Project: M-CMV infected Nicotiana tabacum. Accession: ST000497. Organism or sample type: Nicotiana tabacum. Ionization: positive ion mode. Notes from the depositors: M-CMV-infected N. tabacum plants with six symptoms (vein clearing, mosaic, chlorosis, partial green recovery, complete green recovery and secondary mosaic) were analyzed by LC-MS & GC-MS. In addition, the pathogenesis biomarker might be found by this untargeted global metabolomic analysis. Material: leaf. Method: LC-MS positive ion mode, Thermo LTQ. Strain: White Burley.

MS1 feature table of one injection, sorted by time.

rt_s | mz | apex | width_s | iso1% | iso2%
184 | 260.1 | 1.3e4 | 3 | - | -
184 | 227.2 | 1.3e4 | 9 | - | -
184 | 336.9 | 1.2e4 | 2 | - | -
184 | 289.9 | 9.7e3 | 2 | - | -
184 | 144.1 | 1.3e4 | 15 | - | -
184 | 669.0 | 1.1e4 | 3 | - | -
184 | 438.2 | 8.9e3 | 5 | - | -
184 | 300.2 | 8.7e3 | 7 | - | -
184 | 138.0 | 4.7e4 | 2 | - | -
184 | 736.2 | 3.2e4 | 3 | 36 | -
184 | 258.2 | 1.0e4 | 5 | - | -
184 | 768.5 | 9.4e3 | 3 | - | -
185 | 162.1 | 3.9e4 | 2 | - | -
185 | 256.2 | 3.4e4 | 2 | - | -
185 | 375.3 | 1.4e4 | 2 | - | -
185 | 145.1 | 2.5e4 | 14 | - | -
185 | 303.6 | 2.5e4 | 5 | - | -
185 | 167.1 | 2.2e4 | 37 | - | -
186 | 352.1 | 1.4e4 | 5 | - | -
186 | 540.2 | 1.2e4 | 2 | 41 | -
186 | 233.3 | 1.1e4 | 13 | - | -
186 | 478.3 | 9.0e3 | 5 | - | -
186 | 282.2 | 8.5e3 | 3 | - | -
186 | 128.1 | 1.0e4 | 15 | - | -
187 | 437.3 | 2.1e4 | 2 | - | -
188 | 266.2 | 3.8e4 | 2 | - | -
188 | 267.3 | 1.3e4 | 5 | - | -
188 | 346.3 | 3.4e4 | 2 | - | -
188 | 418.1 | 2.2e4 | 2 | 40 | -
188 | 347.3 | 1.6e4 | 2 | - | -
188 | 368.6 | 9.1e3 | 4 | - | -
188 | 289.2 | 8.7e3 | 5 | - | -
189 | 222.1 | 1.0e4 | 12 | - | -
189 | 238.2 | 2.6e4 | 2 | - | -
189 | 536.5 | 2.6e4 | 4 | - | -
189 | 519.1 | 1.5e4 | 3 | - | -
189 | 309.3 | 1.3e4 | 10 | - | -
189 | 559.4 | 4.7e4 | 2 | 34 | -
189 | 257.2 | 2.8e4 | 2 | - | -
189 | 324.2 | 1.2e4 | 5 | - | -
